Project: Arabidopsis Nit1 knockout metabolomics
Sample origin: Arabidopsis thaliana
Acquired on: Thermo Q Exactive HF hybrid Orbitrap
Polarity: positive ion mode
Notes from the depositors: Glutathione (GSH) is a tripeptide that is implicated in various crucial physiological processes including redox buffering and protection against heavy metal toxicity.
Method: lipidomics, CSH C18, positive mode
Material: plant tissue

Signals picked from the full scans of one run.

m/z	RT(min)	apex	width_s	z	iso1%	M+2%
567.421	2.87	5.1e5	3	1	37	-
565.405	2.87	3.8e5	3	1	41	-
447.270	2.87	2.9e5	3	-	-	-
776.508	2.88	1.6e6	2	1	47	28
799.461	2.88	1.6e6	2	1	48	-
636.424	2.88	1.0e6	4	1	39	12
783.466	2.88	7.7e5	2	1	57	-
374.327	2.88	7.6e5	3	1	18	-
150.354	2.88	5.8e5	2	-	-	-
357.300	2.88	5.7e5	3	1	20	-
554.177	2.88	5.0e5	2	-	-	-
150.357	2.88	3.7e5	2	-	-	-
658.406	2.88	3.2e5	4	-	-	-
214.071	2.88	3.2e5	3	-	-	-
555.177	2.88	3.1e5	2	1	51	-
441.253	2.88	2.8e5	3	-	-	-
824.546	2.88	6.9e5	3	1	51	17
214.106	2.90	4.2e5	12	-	-	-
623.408	2.91	2.4e6	2	1	38	9
367.282	2.91	4.8e5	2	-	-	-
801.478	2.91	1.8e6	4	1	41	16
1071.639	2.91	1.2e6	2	1	76	26
796.521	2.91	1.1e6	4	1	50	15
745.489	2.91	6.8e5	5	1	48	14
1066.684	2.91	6.5e5	2	1	70	-
829.507	2.91	4.8e5	2	-	-	-
146.064	2.91	4.3e5	13	-	-	-
646.485	2.91	4.1e5	2	1	32	-
780.526	2.92	1.0e6	5	1	61	14
214.148	2.92	3.1e5	5	-	-	-
501.356	2.92	2.7e5	3	-	-	-
802.523	2.93	2.4e6	3	1	45	16
583.437	2.93	1.1e6	4	1	38	9
131.162	2.93	7.8e5	6	-	-	-
760.477	2.93	6.3e5	3	-	-	-
141.001	2.94	3.4e6	10	-	-	-
757.467	2.94	3.9e5	2	1	33	-
494.421	2.95	2.8e5	1	-	-	-
850.522	2.95	1.7e6	3	1	53	14
471.345	2.95	1.3e6	2	1	32	-
518.369	2.95	8.0e5	2	1	32	-
734.461	2.95	7.6e5	2	1	31	-
431.352	2.95	4.5e5	3	1	31	-
449.363	2.95	3.9e5	2	-	-	-
283.263	2.96	9.6e5	2	-	-	-
600.417	2.97	2.9e6	3	-	-	-
794.534	2.97	1.7e6	4	1	44	-
150.354	2.97	1.0e6	2	-	-	-
181.122	2.97	7.5e5	3	-	-	-
150.357	2.97	6.9e5	2	-	-	-
491.352	2.97	5.6e5	2	1	47	-
150.604	2.97	4.5e5	2	-	-	-
473.432	2.97	4.4e5	2	-	-	-
430.364	2.97	3.6e5	2	-	-	-
211.170	2.97	3.5e5	2	-	-	-
193.159	2.97	2.9e5	2	-	-	-
227.212	2.97	2.8e5	2	-	-	-
207.131	2.97	2.8e5	2	-	-	-
150.608	2.97	2.7e5	2	-	-	-
244.191	2.98	2.4e6	2	1	16	-
778.511	2.98	2.1e6	3	1	52	-
431.385	2.98	2.0e6	2	1	29	-
226.180	2.98	1.9e6	2	-	-	-
270.243	2.98	1.0e6	3	1	15	-
581.421	2.98	5.5e5	3	1	37	-
658.445	2.98	5.1e5	3	-	-	-
599.433	2.98	5.0e5	3	-	-	-
208.170	2.98	3.3e5	2	-	-	-
270.280	2.98	3.2e5	2	-	-	-
408.309	2.98	1.4e6	3	1	25	-
761.482	2.98	3.8e5	5	1	72	-
565.405	2.98	3.5e5	3	1	43	-
976.570	2.99	6.7e5	5	1	33	-
986.606	2.99	5.3e5	4	1	51	9
1161.331	2.99	4.8e5	2	3	183	-
827.492	2.99	4.7e5	4	-	-	-
611.468	2.99	4.0e5	2	1	44	-
970.611	2.99	4.0e5	3	1	52	-
455.335	2.99	4.0e5	2	-	-	-
310.311	2.99	3.6e5	2	-	-	-
371.241	2.99	3.2e5	22	-	-	-
497.240	2.99	3.0e5	3	-	-	-
128.294	2.99	2.7e5	2	-	-	-
362.327	3.00	2.8e6	2	1	23	-
711.576	3.00	1.3e6	2	1	40	-
327.290	3.00	9.7e5	2	-	-	-
796.519	3.00	8.9e5	5	-	-	-
435.270	3.00	8.7e5	2	1	22	-
429.253	3.00	4.8e5	3	1	28	-
383.256	3.00	2.7e5	3	-	-	-
214.102	3.01	1.2e6	42	-	-	-
214.074	3.01	6.0e5	7	-	-	-
284.295	3.02	4.7e5	3	-	-	-
214.109	3.02	4.4e5	2	-	-	-
214.146	3.02	2.9e5	7	-	-	-
555.315	3.02	1.2e6	3	1	36	-
792.518	3.02	8.1e5	3	1	45	-
991.560	3.02	6.5e5	4	1	54	-
146.064	3.02	3.4e5	6	-	-	-
830.456	3.03	2.6e6	2	1	40	9
